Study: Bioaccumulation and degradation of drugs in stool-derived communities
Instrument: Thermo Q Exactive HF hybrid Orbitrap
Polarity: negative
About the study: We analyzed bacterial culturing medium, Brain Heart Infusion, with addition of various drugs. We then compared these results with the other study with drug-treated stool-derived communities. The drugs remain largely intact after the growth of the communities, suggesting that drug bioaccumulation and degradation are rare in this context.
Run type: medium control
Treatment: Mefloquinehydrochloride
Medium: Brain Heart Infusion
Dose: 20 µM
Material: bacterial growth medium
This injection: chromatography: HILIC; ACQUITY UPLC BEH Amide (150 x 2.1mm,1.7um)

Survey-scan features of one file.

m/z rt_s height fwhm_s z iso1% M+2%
152.002 175 1.5e5 2 - - -
190.969 176 1.5e6 4 - - -
460.028 176 6.0e5 1 - - -
210.962 176 3.6e5 2 - - -
277.033 176 2.3e5 2 - - -
270.157 176 2.2e5 2 - - -
203.019 176 2.1e5 2 - - -
383.059 176 7.8e5 1 - - -
369.058 176 7.4e5 2 - - -
433.158 176 4.1e5 3 - - -
330.071 176 2.8e5 2 - - -
199.001 176 2.4e5 4 - - -
274.105 177 1.0e6 3 - - -
543.170 177 6.8e5 1 - - -
300.049 177 3.8e5 2 - - -
404.131 177 3.3e5 2 - - -
297.083 177 3.0e5 4 - - -
479.146 177 2.5e5 2 - - -
248.077 177 2.5e5 3 - - -
130.050 177 2.2e5 27 - - -
445.193 177 1.3e6 2 - - -
188.067 177 1.3e6 2 - - -
246.073 177 1.3e6 2 - - -
259.105 177 1.2e6 2 - - -
156.077 177 1.1e6 2 - - -
266.088 177 1.0e6 3 1 8 -
180.148 177 8.1e5 2 - - -
190.072 177 8.1e5 3 - - -
444.247 177 7.7e5 2 1 17 -
328.174 177 5.5e5 2 - - -
673.269 177 5.1e5 3 1 42 -
362.121 177 5.1e5 4 - - -
93.045 177 4.9e5 2 - - -
521.328 177 4.6e5 2 - - -
420.174 177 3.5e5 2 - - -
61.987 177 3.3e5 4 - - -
250.093 177 3.3e5 3 - - -
351.141 177 3.1e5 2 - - -
262.104 177 3.1e5 4 - - -
673.317 177 2.9e5 2 1 57 -
110.072 177 2.9e5 2 - - -
379.136 177 2.7e5 2 - - -
137.035 177 2.7e5 3 - - -
293.099 177 2.7e5 5 - - -
346.136 177 2.5e5 2 - - -
307.115 177 2.4e5 3 - - -
375.152 177 1.9e5 3 - - -
423.664 177 1.8e5 3 - - -
114.055 177 1.5e5 10 - - -
368.158 177 1.4e5 2 - - -
439.195 177 1.4e5 2 - - -
108.056 177 1.3e5 3 - - -
242.151 177 1.1e6 2 1 13 -
292.115 177 9.9e5 2 - - -
345.214 177 9.5e5 2 1 22 -
155.059 177 7.2e5 2 - - -
239.115 177 7.1e5 2 - - -
280.104 177 6.6e5 3 - - -
472.205 177 5.8e5 2 - - -
236.077 177 4.8e5 4 - - -
376.102 177 4.8e5 2 - - -
387.152 177 3.6e5 2 - - -
372.226 177 3.6e5 2 - - -
505.179 177 3.5e5 3 - - -
317.110 177 3.0e5 4 - - -
430.230 177 2.9e5 3 - - -
455.263 177 2.4e5 2 - - -
165.040 177 2.4e5 4 - - -
402.236 177 2.3e5 3 - - -
473.273 177 2.1e5 2 - - -
501.268 177 2.1e5 3 - - -
135.029 177 2.0e5 3 - - -
132.923 177 1.8e5 3 - - -
459.258 177 1.7e5 2 - - -
71.013 177 1.6e5 2 - - -
373.209 178 1.5e6 3 1 19 -
179.056 178 1.4e6 4 1 8 -
243.062 178 1.2e6 2 - - -
215.067 178 1.0e6 2 - - -
115.920 178 6.8e5 7 - - -
325.162 178 6.7e5 2 - - -
290.099 178 6.6e5 3 - - -
162.040 178 6.3e5 3 - - -
320.110 178 6.0e5 3 - - -
153.148 178 4.9e5 2 - - -
289.116 178 4.9e5 2 - - -
359.194 178 4.7e5 3 - - -
358.210 178 4.3e5 2 - - -
189.051 178 4.3e5 3 - - -
331.126 178 3.4e5 3 - - -
367.136 178 3.4e5 3 - - -
388.220 178 3.3e5 1 - - -
146.095 178 3.1e5 1 - - -
460.242 178 3.0e5 3 - - -
485.200 178 2.6e5 3 - - -
276.084 178 2.6e5 2 - - -
531.278 178 2.5e5 3 - - -
429.247 178 2.2e5 2 - - -
391.147 178 2.2e5 3 - - -
296.136 178 2.1e5 2 - - -
432.174 178 2.0e5 3 - - -
367.174 178 1.8e5 2 - - -
416.215 178 1.8e5 3 - - -
814.795 178 1.5e5 1 2 96 -
294.029 178 1.4e5 3 - - -
408.199 178 1.3e5 2 - - -
211.083 178 1.1e6 2 - - -
116.928 178 1.0e6 11 - - -
388.147 178 9.8e5 2 - - -
171.041 178 9.5e5 2 - - -
287.173 178 9.3e5 2 - - -
68.995 178 7.2e5 10 - - -
337.126 178 6.6e5 3 - - -
406.220 178 6.4e5 2 - - -
460.224 178 6.0e5 2 1 21 -
100.933 178 6.0e5 5 - - -
492.295 178 4.6e5 2 1 27 -
423.163 178 4.4e5 3 - - -
382.173 178 3.3e5 2 - - -
326.147 178 3.2e5 3 - - -
245.089 178 3.2e5 2 - - -
318.095 178 2.9e5 3 - - -
357.104 178 2.6e5 3 - - -
444.174 178 2.6e5 2 - - -
248.089 178 2.6e5 2 - - -
340.163 178 2.5e5 3 - - -
247.130 178 2.5e5 2 - - -
390.116 178 2.4e5 1 - - -
395.131 178 2.2e5 3 - - -
419.142 178 1.8e5 3 - - -
418.158 178 1.7e5 4 - - -
226.096 178 1.7e5 2 - - -
479.200 178 1.6e5 2 - - -
378.152 178 1.6e5 2 - - -
403.147 178 1.5e5 2 - - -
96.008 178 1.3e5 3 - - -
283.105 179 1.5e6 2 - - -
497.102 179 4.6e5 2 1 17 -
361.137 179 4.6e5 3 - - -
365.120 179 3.7e5 3 - - -
317.183 179 2.9e5 3 - - -
282.121 179 1.2e6 3 - - -
491.163 179 9.9e5 3 1 20 -
348.105 179 7.3e5 3 - - -
519.158 179 4.1e5 2 1 22 -
191.008 179 2.9e5 3 - - -
316.115 179 2.4e5 4 - - -
306.094 179 1.9e5 2 - - -
312.131 179 1.8e5 3 - - -
417.103 179 1.5e5 2 - - -
294.083 180 1.1e6 4 1 13 -
245.125 180 8.5e5 3 - - -
229.046 180 3.6e5 3 - - -
532.238 180 3.2e5 2 1 33 -
462.185 180 3.1e5 3 - - -
242.078 180 2.4e5 3 - - -
681.178 180 2.1e5 2 - - -
520.750 180 2.1e5 2 2 43 -
540.172 180 2.0e5 3 - - -
191.036 180 1.3e5 7 - - -
274.152 180 6.3e5 3 1 10 -
201.051 180 5.8e5 3 - - -
345.178 180 4.3e5 3 1 13 -
224.068 180 3.5e5 3 - - -
490.179 180 2.0e5 3 - - -
661.311 180 1.8e5 3 - - -
422.088 180 1.3e5 2 - - -
538.706 180 1.3e5 3 2 49 -
230.126 180 7.0e5 2 1 7 -
317.147 180 4.7e5 3 1 16 -
374.132 180 3.5e5 4 1 14 -
404.142 180 3.4e5 3 - - -
217.119 180 2.9e5 6 - - -
304.526 180 2.8e5 2 - - -
610.060 180 1.6e5 2 - - -
414.284 180 1.6e5 4 - - -
336.042 180 1.4e5 3 - - -
224.023 180 1.4e5 3 - - -
269.089 181 7.3e5 3 1 11 -
302.147 181 7.1e5 3 1 11 11
335.158 181 6.8e5 3 1 17 -
268.105 181 4.3e5 3 - - -
246.073 181 3.5e5 2 - - -
191.030 181 3.1e5 17 - - -
361.045 181 3.0e5 2 - - -
521.739 181 2.6e5 3 2 57 -
652.343 181 2.5e5 3 1 34 -
161.093 181 2.5e5 3 - - -
303.168 181 2.4e5 3 - - -
487.211 181 1.9e5 3 2 37 -
359.169 181 1.8e5 3 - - -
473.092 181 1.7e5 3 - - -
386.278 181 1.5e5 4 - - -
273.157 181 5.1e5 3 1 12 -
324.529 181 4.9e5 3 - - -
513.124 181 2.2e5 3 - - -
228.062 181 1.6e5 3 - - -
477.148 181 1.6e5 3 - - -
569.684 181 1.6e5 4 2 82 -
370.137 181 1.3e5 3 - - -
549.217 182 1.5e6 3 1 23 7
301.163 182 7.0e5 3 1 12 -
260.137 182 5.5e5 3 - - -
395.241 182 4.1e5 3 1 19 -
203.103 182 3.9e5 3 - - -
589.280 182 3.4e5 2 2 68 -
191.009 182 2.7e5 5 - - -
616.295 182 2.0e5 2 - - -
620.218 182 1.7e5 2 - - -
333.059 182 9.3e5 2 - - -
259.141 182 8.6e5 2 1 11 -
100.933 182 5.8e5 6 - - -
288.132 182 5.1e5 3 - - -
184.001 182 2.4e5 3 - - -
405.127 182 1.9e5 5 - - -
333.178 182 1.8e5 3 - - -
242.115 182 1.5e5 3 - - -
354.062 182 1.5e5 2 - - -
402.200 183 9.1e5 2 1 18 -
621.201 183 6.5e5 2 1 25 -
515.320 183 4.8e5 2 1 26 -
361.173 183 4.0e5 2 1 23 -
287.147 183 2.4e5 3 - - -
360.189 183 2.3e5 2 - - -
705.223 183 1.5e5 3 - - -
352.107 183 1.4e5 3 - - -
389.168 183 2.9e5 2 - - -
606.075 183 2.1e5 2 - - -
564.180 183 1.9e5 2 1 26 -
307.151 183 1.4e6 4 1 12 -
191.068 183 6.8e5 9 - - -
549.181 183 4.9e5 2 1 24 -
578.689 183 4.4e5 3 2 56 -
324.037 183 3.3e5 2 - - -
388.184 183 3.2e5 2 - - -
338.067 183 2.4e5 2 - - -
492.159 183 2.0e5 2 - - -
116.071 184 1.1e6 5 - - -
347.157 184 5.7e5 2 1 18 -
375.152 184 2.2e5 2 - - -
458.078 184 1.7e5 2 - - -
113.936 184 8.7e5 2 - - -
115.920 184 6.8e5 3 - - -
344.040 184 3.2e5 2 - - -
291.794 184 2.3e5 2 - - -
79.956 184 2.3e5 2 - - -
195.859 184 2.1e5 2 - - -
210.904 185 1.2e6 2 - - -
158.978 185 1.2e6 3 1 10 15
97.959 185 4.3e5 2 - - -
288.987 185 4.2e5 2 - - -
196.931 185 2.2e5 1 - - -
503.211 185 1.5e5 2 - - -
237.055 185 1.4e5 2 - - -
196.923 185 1.1e6 2 - - -
282.157 185 5.9e5 3 1 16 -
191.065 185 4.5e5 3 - - -
216.909 185 2.8e5 2 - - -
196.885 185 2.4e5 2 - - -
99.925 185 1.5e5 15 - - -
174.937 185 1.4e5 2 - - -
164.934 185 1.3e5 2 - - -
259.022 185 6.8e5 2 - - -
421.076 185 5.0e5 3 1 14 -
356.990 185 3.1e5 2 - - -
350.103 186 6.4e5 2 - - -
89.024 186 5.6e5 10 - - -
273.193 186 4.4e5 3 1 16 -
301.199 186 3.5e5 3 1 14 -
458.030 186 1.8e5 2 - - -
618.673 186 2.9e5 3 2 53 -
61.987 186 2.8e5 5 - - -
457.539 187 2.3e5 3 - - -
530.295 187 1.7e5 3 1 28 -
477.541 188 2.2e5 3 2 39 -
477.050 188 2.9e5 3 1 18 -
191.027 189 2.6e5 18 - - -
111.008 189 1.3e6 3 - - -
118.050 189 6.3e5 4 - - -
497.053 189 2.6e5 2 1 46 -
102.948 189 1.5e5 32 - - -
476.558 189 1.5e5 2 - - -
129.019 189 1.3e5 10 - - -
61.987 190 2.6e5 2 - - -
116.928 190 8.6e5 4 - - -
146.938 190 7.4e5 6 - - -
190.968 191 3.4e5 3 - - -
191.032 191 1.3e5 13 - - -
111.008 191 1.3e6 1 - - -
118.050 191 5.2e5 4 - - -
191.011 191 2.3e5 6 - - -
190.970 192 6.7e5 7 - - -
87.008 192 3.1e5 7 - - -
191.009 192 2.4e5 11 - - -
191.071 192 3.0e5 9 - - -
128.035 193 1.5e6 3 - - -
88.040 193 3.0e5 25 - - -
116.928 193 9.8e5 3 - - -
191.065 193 5.3e5 4 1 6 -
235.926 194 1.4e5 16 - - -
111.019 194 2.5e5 17 - - -
191.070 195 4.1e5 2 - - -
187.941 195 3.0e5 23 - - -
116.928 195 1.1e6 2 - - -
128.035 196 1.4e6 2 - - -
87.008 196 2.8e5 4 - - -
231.932 197 1.4e6 23 - - -
96.969 197 1.4e6 3 - - -
112.963 197 1.5e5 6 - - -
232.931 197 1.5e5 21 - - -
174.956 197 1.4e6 15 - - -
293.049 197 1.4e5 21 - - -
128.035 198 1.5e6 2 - - -
116.928 198 1.2e6 2 - - -
191.069 198 3.2e5 3 1 7 -
118.050 198 4.7e5 5 - - -
242.943 198 1.3e5 19 - - -
121.029 199 3.2e5 58 - - -
128.035 199 1.4e6 4 - - -
112.962 199 1.7e5 7 - - -
289.937 201 2.4e5 22 - - -
154.974 201 1.3e5 10 - - -
96.969 202 1.4e6 2 - - -
116.928 202 1.4e6 3 - - -
180.973 202 3.7e5 17 1 4 -
190.974 202 1.6e5 3 - - -
118.050 203 4.5e5 2 - - -
89.024 203 6.2e5 7 - - -
113.006 203 1.5e5 2 - - -
116.928 204 1.5e6 2 - - -
190.970 204 2.4e5 3 1 7 -
191.069 205 2.3e5 3 - - -
190.973 205 2.0e5 6 - - -
128.035 205 1.5e6 3 - - -
118.050 205 4.7e5 4 - - -
68.995 206 9.6e5 10 - - -
100.933 207 8.2e5 4 - - -
128.035 208 1.4e6 2 - - -
100.933 208 1.1e6 2 - - -
96.969 209 1.3e6 3 - - -
118.050 210 4.7e5 4 - - -
115.920 210 1.4e6 3 - - -
196.894 210 3.4e5 38 - - -
273.942 210 1.9e5 27 1 14 -
96.969 210 1.3e6 2 - - -
116.071 210 1.1e6 2 - - -
190.970 210 1.9e5 4 - - -
128.035 211 1.5e6 3 - - -
171.910 211 4.1e5 20 - - -
124.040 211 2.4e5 37 - - -
100.933 211 1.5e6 3 - - -
173.926 211 5.0e5 40 - - -
99.925 211 3.7e5 7 - - -
111.008 211 3.0e5 2 - - -
128.035 212 1.4e6 2 - - -
99.925 213 3.7e5 9 - - -
111.019 213 2.2e5 19 - - -
96.969 214 1.3e6 5 - - -
114.933 214 1.8e5 14 - - -
113.007 215 1.9e5 5 - - -
116.921 215 1.3e5 2 1 15 -
117.928 215 4.0e5 23 - - -
116.920 215 2.1e5 12 1 10 -
68.995 216 7.3e5 3 - - -
128.035 216 1.5e6 1 - - -
111.008 216 2.4e5 7 - - -
144.923 217 1.1e6 11 - - -
118.050 218 4.3e5 2 - - -
128.035 218 1.5e6 2 - - -
61.987 218 8.7e5 6 - - -
88.040 218 2.9e5 11 - - -
118.050 220 4.2e5 4 - - -
128.035 221 1.4e6 3 - - -
164.956 221 3.4e5 36 - - -
96.969 222 1.2e6 6 - - -
89.024 223 3.8e5 2 - - -
111.008 223 1.9e5 5 - - -
128.035 223 1.4e6 2 - - -
113.008 224 1.4e5 5 - - -
197.963 224 5.6e5 20 - - -
146.965 224 7.2e5 21 - - -
128.035 225 1.4e6 3 - - -
248.960 225 2.2e5 20 - - -
112.963 225 1.8e5 5 - - -
115.920 227 1.3e6 4 - - -
299.919 227 2.0e5 26 - - -
